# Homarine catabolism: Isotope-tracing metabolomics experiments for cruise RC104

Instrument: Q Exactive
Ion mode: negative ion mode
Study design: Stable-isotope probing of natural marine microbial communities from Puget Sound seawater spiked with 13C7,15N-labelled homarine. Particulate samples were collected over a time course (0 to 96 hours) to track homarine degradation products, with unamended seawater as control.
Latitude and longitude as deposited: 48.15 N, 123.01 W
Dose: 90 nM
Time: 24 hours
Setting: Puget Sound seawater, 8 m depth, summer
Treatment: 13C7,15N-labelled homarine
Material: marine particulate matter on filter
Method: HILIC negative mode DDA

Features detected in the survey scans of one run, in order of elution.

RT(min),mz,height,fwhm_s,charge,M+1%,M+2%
2.17,213.055,1.5e4,23,-,-,-
2.17,301.202,1.3e4,15,-,-,-
2.19,112.984,4.3e4,14,-,-,-
2.19,287.129,2.4e4,13,-,-,-
2.19,451.329,1.8e4,16,-,-,-
2.19,401.240,1.7e4,18,-,-,-
2.19,153.018,1.6e4,26,-,-,-
2.21,213.043,5.8e4,16,-,-,-
2.21,169.928,1.5e4,11,-,-,-
2.21,247.112,1.2e4,15,-,-,-
2.23,105.054,2.8e4,16,-,-,-
2.23,241.071,2.7e4,24,-,-,-
2.23,160.953,1.9e4,43,-,-,-
2.26,151.039,2.7e4,26,-,-,-
2.26,139.006,1.7e4,14,-,-,-
2.26,61.007,1.2e4,16,-,-,-
2.26,61.004,1.2e4,43,-,-,-
2.26,139.002,1.1e4,19,-,-,-
2.28,93.018,8.2e4,18,-,-,-
2.28,121.028,5.1e4,36,-,-,-
2.28,193.107,4.9e4,11,-,-,-
2.28,215.139,2.7e4,11,-,-,-
2.30,61.017,8.4e4,19,-,-,-
2.30,131.070,7.2e4,12,-,-,-
2.30,193.086,5.3e4,9,-,-,-
2.30,135.044,4.8e4,12,-,-,-
2.30,217.107,3.4e4,7,-,-,-
2.30,297.170,2.6e4,13,-,-,-
2.30,113.059,2.3e4,15,-,-,-
2.30,133.028,1.4e4,8,-,-,-
2.30,211.066,1.4e4,17,-,-,-
2.30,123.629,1.3e4,21,-,-,-
2.30,216.076,1.2e4,15,-,-,-
2.30,151.075,1.2e4,42,-,-,-
2.33,155.070,8.7e4,11,-,-,-
2.33,173.117,5.4e4,9,-,-,-
2.33,61.017,4.2e4,11,-,-,-
2.33,109.065,2.3e4,9,-,-,-
2.33,265.157,1.7e4,18,-,-,-
2.33,181.050,1.3e4,33,-,-,-
2.33,422.669,1.2e4,10,-,-,-
2.33,327.135,1.1e4,9,-,-,-
2.33,134.893,1.1e4,26,-,-,-
2.35,293.150,5.7e4,8,-,-,-
2.35,212.017,3.3e4,12,-,-,-
2.35,291.108,2.8e4,7,-,-,-
2.35,127.039,2.3e4,15,-,-,-
2.35,227.139,2.2e4,8,-,-,-
2.35,99.007,1.7e4,11,-,-,-
2.35,162.902,1.7e4,7,-,-,-
2.35,337.105,1.6e4,8,-,-,-
2.35,108.044,1.3e4,28,-,-,-
2.35,149.096,1.2e4,16,-,-,-
2.35,71.012,1.1e4,15,-,-,-
2.37,225.160,5.8e4,11,1,22,-
2.37,215.118,4.3e4,5,-,-,-
2.37,199.104,4.2e4,7,-,-,-
2.37,211.279,4.0e4,16,-,-,-
2.37,115.039,3.9e4,10,-,-,-
2.37,144.067,2.8e4,5,-,-,-
2.37,185.081,2.7e4,9,-,-,-
2.37,238.127,2.4e4,12,-,-,-
2.37,169.050,2.3e4,11,-,-,-
2.37,173.081,2.3e4,14,-,-,-
2.37,431.243,2.2e4,5,-,-,-
2.37,159.066,2.2e4,20,-,-,-
2.37,193.105,2.2e4,9,-,-,-
2.37,183.065,2.1e4,14,-,-,-
2.37,229.050,1.8e4,7,-,-,-
2.37,257.103,1.8e4,11,-,-,-
2.37,316.187,1.6e4,11,-,-,-
2.37,135.091,1.6e4,5,-,-,-
2.37,123.044,1.6e4,8,-,-,-
2.37,141.018,1.6e4,14,-,-,-
2.37,97.028,1.5e4,15,-,-,-
2.37,195.066,1.5e4,15,-,-,-
2.39,143.070,7.2e4,11,-,-,-
2.39,159.102,6.6e4,5,-,-,-
2.39,177.018,6.2e4,4,-,-,-
2.39,314.084,6.0e4,5,-,-,-
2.39,235.108,5.9e4,7,-,-,-
2.39,179.034,5.3e4,8,-,-,-
2.39,169.086,5.2e4,8,-,-,-
2.39,231.134,5.0e4,7,-,-,-
2.39,201.076,4.3e4,5,-,-,-
2.39,141.055,4.2e4,5,-,-,-
2.39,145.086,4.1e4,8,-,-,-
2.39,171.065,3.4e4,7,-,-,-
2.39,157.050,3.4e4,7,-,-,-
2.39,137.023,3.3e4,7,-,-,-
2.39,179.070,3.2e4,4,-,-,-
2.39,272.161,2.8e4,4,-,-,-
2.39,181.086,2.7e4,14,-,-,-
2.39,216.107,2.4e4,10,-,-,-
2.39,127.075,2.2e4,10,-,-,-
2.39,187.097,2.2e4,19,-,-,-
2.39,186.113,2.2e4,8,-,-,-
2.39,215.092,2.1e4,14,-,-,-
2.39,243.087,2.1e4,8,-,-,-
2.39,383.207,2.1e4,14,-,-,-
2.39,175.001,2.1e4,17,-,-,-
2.39,83.049,1.8e4,7,-,-,-
2.39,355.176,1.8e4,8,-,-,-
2.39,125.023,1.7e4,8,-,-,-
2.39,227.056,1.7e4,5,-,-,-
2.39,173.045,1.6e4,51,-,-,-
2.39,161.081,1.6e4,16,-,-,-
2.39,259.082,1.6e4,14,-,-,-
2.39,99.044,1.4e4,44,-,-,-
2.39,115.006,1.3e4,100,-,-,-
2.39,175.097,1.2e4,27,-,-,-
2.39,275.113,1.2e4,10,-,-,-
2.39,95.984,1.2e4,53,-,-,-
2.39,203.092,1.2e4,9,-,-,-
2.41,131.035,4.7e4,19,-,-,-
2.41,215.099,4.5e4,8,-,-,-
2.41,200.094,1.8e4,11,-,-,-
2.41,111.007,1.5e4,9,-,-,-
2.46,108.019,3.0e4,11,-,-,-
2.46,135.066,2.3e4,14,-,-,-
2.46,61.036,1.6e4,8,-,-,-
2.46,101.034,1.2e4,89,-,-,-
2.49,121.051,8.6e4,8,-,-,-
2.49,124.050,5.3e4,11,-,-,-
2.49,163.061,4.4e4,12,-,-,-
2.49,110.035,3.9e4,10,-,-,-
2.49,150.066,3.7e4,17,-,-,-
2.49,98.023,3.5e4,24,-,-,-
2.49,170.081,1.7e4,23,-,-,-
2.49,207.944,1.2e4,17,-,-,-
2.51,120.055,8.1e4,12,-,-,-
2.51,133.051,8.0e4,7,-,-,-
2.51,141.000,7.6e4,34,-,-,-
2.51,105.044,7.5e4,13,-,-,-
2.51,134.035,7.5e4,12,-,-,-
2.51,148.050,7.4e4,9,-,-,-
2.51,90.970,7.4e4,32,-,-,-
2.51,136.050,7.0e4,9,-,-,-
2.51,68.013,6.7e4,8,-,-,-
2.51,61.017,6.5e4,8,-,-,-
2.51,107.043,6.1e4,17,-,-,-
2.51,65.013,5.5e4,9,-,-,-
2.51,122.035,4.9e4,12,-,-,-
2.51,159.066,4.7e4,11,-,-,-
2.51,171.067,4.3e4,11,-,-,-
2.51,147.067,3.7e4,8,-,-,-
2.51,134.071,3.6e4,8,-,-,-
2.51,162.066,3.6e4,12,-,-,-
2.51,175.062,3.0e4,9,-,-,-
2.51,186.078,2.9e4,19,-,-,-
2.51,157.051,2.9e4,12,-,-,-
2.51,149.046,2.8e4,14,-,-,-
2.51,76.987,2.5e4,14,-,-,-
2.51,90.008,2.4e4,9,-,-,-
2.51,132.867,2.3e4,13,-,-,-
2.51,133.040,2.2e4,6,-,-,-
2.51,113.034,2.0e4,27,-,-,-
2.51,143.914,1.8e4,11,-,-,-
2.51,144.056,1.8e4,11,-,-,-
2.51,119.024,1.8e4,14,-,-,-
2.51,152.046,1.6e4,8,-,-,-
2.51,134.864,1.5e4,11,-,-,-
2.51,135.055,1.5e4,17,-,-,-
2.51,116.024,1.4e4,11,-,-,-
2.51,160.014,1.4e4,33,-,-,-
2.51,61.003,1.3e4,56,-,-,-
2.51,118.941,1.2e4,81,-,-,-
2.53,61.115,8.7e4,11,-,-,-
2.53,74.992,4.5e4,47,-,-,-
2.55,98.954,7.3e4,26,-,-,-
2.55,189.017,2.3e4,21,-,-,-
2.55,222.914,1.3e4,22,-,-,-
2.57,159.067,3.2e4,8,-,-,-
2.57,180.957,2.1e4,12,-,-,-
2.57,94.912,1.8e4,31,-,-,-
2.57,182.930,1.5e4,40,-,-,-
2.59,211.278,4.3e4,10,-,-,-
2.59,61.002,1.2e4,20,-,-,-
2.61,140.964,2.6e4,47,-,-,-
2.61,61.002,2.2e4,24,-,-,-
2.61,212.026,1.7e4,44,-,-,-
2.61,152.034,1.3e4,16,-,-,-
2.61,135.034,1.3e4,9,-,-,-
2.64,123.901,6.4e4,153,-,-,-
2.64,105.935,3.6e4,118,-,-,-
2.66,211.279,4.5e4,17,-,-,-
2.66,125.899,3.2e4,58,-,-,-
2.66,212.122,1.9e4,106,-,-,-
2.66,250.036,1.7e4,14,-,-,-
2.66,312.011,1.3e4,17,-,-,-
2.66,127.896,1.3e4,26,-,-,-
2.66,61.004,1.3e4,30,-,-,-
2.66,126.935,1.2e4,22,-,-,-
2.66,268.924,1.2e4,28,-,-,-
2.68,123.055,6.7e4,6,-,-,-
2.68,114.018,3.3e4,19,-,-,-
2.68,65.997,3.2e4,9,-,-,-
2.68,127.050,1.7e4,22,-,-,-
2.68,114.934,1.5e4,45,-,-,-
2.68,96.910,1.3e4,35,-,-,-
2.68,134.864,1.2e4,43,-,-,-
2.70,82.028,6.9e4,8,-,-,-
2.70,148.051,4.3e4,8,-,-,-
2.70,130.040,4.2e4,6,-,-,-
2.70,96.055,2.2e4,9,-,-,-
2.70,310.877,2.2e4,42,-,-,-
2.70,87.007,1.7e4,95,-,-,-
2.70,96.934,1.5e4,73,-,-,-
2.70,157.011,1.2e4,46,-,-,-
2.72,131.035,5.0e4,6,-,-,-
2.72,133.051,4.6e4,8,-,-,-
2.72,212.017,4.0e4,6,-,-,-
2.72,171.067,3.2e4,23,-,-,-
2.72,156.942,1.9e4,60,-,-,-
2.76,152.985,5.1e4,39,-,-,-
2.76,61.036,3.8e4,10,-,-,-
2.76,61.017,3.2e4,6,-,-,-
2.76,154.946,1.1e4,13,-,-,-
2.79,211.911,4.8e4,7,-,-,-
2.79,113.023,3.1e4,33,-,-,-
2.79,246.929,1.9e4,36,-,-,-
2.79,125.060,1.2e4,15,-,-,-
2.81,182.012,4.0e4,17,-,-,-
2.83,94.029,2.8e4,19,-,-,-
2.83,61.036,1.3e4,16,-,-,-
2.85,182.930,1.4e4,9,-,-,-
2.85,95.984,1.2e4,11,-,-,-
2.88,127.002,2.8e4,31,-,-,-
2.88,107.933,2.1e4,21,-,-,-
2.88,93.016,1.8e4,64,-,-,-
2.88,154.997,1.7e4,26,-,-,-
2.88,236.124,1.5e4,16,-,-,-
2.90,96.987,1.2e4,80,-,-,-
2.92,61.026,1.3e4,10,-,-,-
2.95,141.000,8.1e4,32,-,-,-
2.95,124.990,4.5e4,32,-,-,-
2.95,212.017,4.1e4,14,-,-,-
2.95,145.982,1.4e4,16,-,-,-
2.95,416.841,1.3e4,32,-,-,-
2.95,135.066,1.2e4,10,-,-,-
2.97,145.051,8.6e4,12,-,-,-
2.97,107.043,6.4e4,10,-,-,-
2.97,121.051,5.0e4,8,-,-,-
2.97,150.066,4.7e4,8,-,-,-
2.97,110.035,4.6e4,5,-,-,-
2.97,136.050,4.5e4,12,-,-,-
2.97,147.066,2.3e4,11,-,-,-
2.97,63.991,1.7e4,12,-,-,-
2.97,211.066,1.4e4,8,-,-,-
2.97,178.933,1.2e4,35,-,-,-
2.97,207.944,1.2e4,8,-,-,-
2.97,189.077,1.2e4,11,-,-,-
2.97,241.217,1.1e4,23,-,-,-
2.99,76.987,1.7e4,12,-,-,-
3.01,212.124,1.7e4,31,-,-,-
3.04,294.903,6.3e4,94,-,-,-
3.04,304.078,1.4e4,19,-,-,-
3.06,212.026,1.9e4,59,-,-,-
3.08,61.017,6.4e4,10,-,-,-
3.08,294.179,1.5e4,47,-,-,-
3.11,105.044,7.3e4,7,-,-,-
3.11,88.039,4.6e4,93,-,-,-
3.11,150.066,4.3e4,7,-,-,-
3.11,157.011,1.4e4,27,-,-,-
3.13,134.035,6.8e4,7,-,-,-
3.13,120.055,6.8e4,7,-,-,-
3.13,65.013,6.7e4,5,-,-,-
3.13,130.040,6.7e4,5,-,-,-
3.13,61.017,6.6e4,8,-,-,-
3.13,123.055,6.3e4,7,-,-,-
3.13,131.035,6.2e4,7,-,-,-
3.13,136.050,6.1e4,5,-,-,-
3.13,133.051,6.0e4,7,-,-,-
3.13,118.040,5.6e4,8,-,-,-
3.13,121.051,5.6e4,7,-,-,-
3.13,124.050,5.3e4,5,-,-,-
3.13,122.035,5.0e4,5,-,-,-
3.13,148.051,4.9e4,7,-,-,-
3.13,159.066,4.5e4,8,-,-,-
3.13,186.078,4.2e4,7,-,-,-
3.13,212.131,3.8e4,15,-,-,-
3.13,163.062,3.7e4,7,-,-,-
3.13,121.039,3.5e4,5,-,-,-
3.13,96.055,3.4e4,16,-,-,-
3.13,108.055,3.3e4,11,-,-,-
3.13,147.066,3.3e4,8,-,-,-
3.13,138.066,3.1e4,10,-,-,-
3.13,95.024,3.1e4,16,-,-,-
3.13,93.008,2.1e4,7,-,-,-
3.13,95.060,1.4e4,11,-,-,-
3.13,96.910,1.3e4,38,-,-,-
3.13,126.904,1.2e4,21,-,-,-
3.15,211.279,4.3e4,16,-,-,-
3.15,212.874,4.0e4,30,-,-,-
3.15,400.867,3.5e4,55,-,-,-
3.15,61.998,2.7e4,18,-,-,-
3.15,188.092,1.8e4,23,-,-,-
3.15,268.924,1.3e4,8,-,-,-
3.20,133.991,2.7e4,27,-,-,-
3.22,61.004,1.8e4,51,-,-,-
3.22,109.028,1.2e4,25,-,-,-
3.26,145.051,8.4e4,7,-,-,-
3.26,120.055,8.3e4,8,-,-,-
3.26,92.024,7.1e4,8,-,-,-
3.26,136.050,6.0e4,8,-,-,-
3.26,134.035,4.5e4,9,-,-,-
3.26,148.050,4.3e4,10,-,-,-
3.26,133.051,4.2e4,8,-,-,-
3.26,124.050,3.9e4,8,-,-,-
3.26,118.040,3.8e4,8,-,-,-
3.26,147.066,3.1e4,7,-,-,-
3.26,171.067,2.8e4,13,-,-,-
3.26,162.066,2.4e4,16,-,-,-
3.26,146.071,2.1e4,5,-,-,-
3.26,175.062,1.8e4,22,-,-,-
3.26,119.060,1.6e4,11,-,-,-
3.26,172.062,1.5e4,13,-,-,-
3.26,108.019,1.2e4,16,-,-,-
3.29,246.929,1.5e4,40,-,-,-
3.31,130.040,5.3e4,8,-,-,-
3.31,212.236,4.2e4,12,-,-,-
3.31,172.957,3.9e4,60,-,-,-
3.31,153.018,1.9e4,37,-,-,-
3.31,123.019,1.8e4,40,-,-,-
3.31,146.035,1.5e4,7,-,-,-
3.33,250.036,1.4e4,28,-,-,-
3.35,173.044,1.7e4,8,-,-,-
3.37,211.279,4.8e4,8,-,-,-
3.39,61.036,3.3e4,36,-,-,-
3.39,61.115,2.7e4,16,-,-,-
3.39,143.034,2.4e4,25,-,-,-
3.39,196.910,1.5e4,25,-,-,-
3.39,88.003,1.3e4,27,-,-,-
3.39,101.023,1.1e4,26,-,-,-
3.39,145.970,1.1e4,45,-,-,-
3.44,88.047,1.2e4,29,-,-,-
3.46,211.066,1.5e4,10,-,-,-
3.50,141.000,7.7e4,30,-,-,-
3.50,173.045,3.0e4,22,-,-,-
3.50,61.005,1.3e4,14,-,-,-
3.50,160.014,1.2e4,44,-,-,-
3.52,61.036,3.9e4,5,-,-,-
3.52,136.990,3.3e4,24,-,-,-
3.52,141.018,1.2e4,17,-,-,-
3.57,90.970,4.5e4,56,-,-,-
3.59,233.066,2.5e4,42,-,-,-
3.59,157.051,1.6e4,12,-,-,-
3.59,95.984,1.4e4,27,-,-,-
3.59,94.912,1.2e4,20,-,-,-
3.64,93.044,3.0e4,20,-,-,-
3.64,168.998,2.7e4,19,-,-,-
3.64,355.187,1.3e4,47,-,-,-
3.64,145.013,1.2e4,15,-,-,-
3.66,144.974,8.6e4,257,-,-,-
3.66,137.034,7.9e4,36,-,-,-
3.66,121.028,4.3e4,6,-,-,-
3.68,128.034,1.6e4,12,-,-,-
3.68,127.896,1.3e4,11,-,-,-
3.68,99.924,1.3e4,92,-,-,-
3.75,187.108,2.9e4,45,-,-,-
3.77,156.995,1.1e4,42,-,-,-
3.79,130.040,5.2e4,13,-,-,-
3.79,107.024,3.3e4,13,-,-,-
3.79,131.035,3.2e4,20,-,-,-
3.79,146.071,1.4e4,9,-,-,-
3.84,134.046,5.8e4,27,-,-,-
3.84,143.070,4.6e4,40,-,-,-
3.86,61.017,7.1e4,11,-,-,-
3.86,122.023,7.1e4,20,-,-,-
3.86,112.970,3.2e4,21,-,-,-
3.90,136.050,4.4e4,9,-,-,-
3.90,178.026,2.2e4,20,-,-,-
3.90,160.971,1.6e4,35,-,-,-
3.92,212.018,8.1e4,10,-,-,-
3.92,283.636,7.4e4,36,-,-,-
3.92,211.911,6.7e4,9,-,-,-
3.92,334.896,5.3e4,5,-,-,-
3.92,172.957,4.9e4,81,-,-,-
3.92,283.631,3.8e4,35,-,-,-
3.92,194.905,3.6e4,68,-,-,-
3.92,212.122,2.8e4,9,-,-,-
3.92,212.032,2.4e4,15,-,-,-
3.92,112.998,2.2e4,12,-,-,-
3.92,114.933,2.1e4,10,-,-,-
3.95,78.966,1.3e4,16,-,-,-
3.95,103.998,1.1e4,17,-,-,-
3.97,212.016,5.4e4,29,-,-,-
3.97,90.970,4.2e4,49,-,-,-
3.97,212.026,3.6e4,12,-,-,-
3.97,117.927,3.5e4,40,-,-,-
3.97,146.096,2.9e4,11,-,-,-
3.97,272.018,1.8e4,117,-,-,-
3.97,297.153,1.3e4,93,-,-,-
3.99,111.019,6.1e4,13,-,-,-
3.99,217.119,4.7e4,24,-,-,-
3.99,121.028,3.7e4,34,-,-,-
3.99,61.036,3.4e4,27,-,-,-
3.99,212.238,3.1e4,20,-,-,-
3.99,61.036,3.1e4,21,-,-,-
3.99,164.034,2.6e4,19,-,-,-
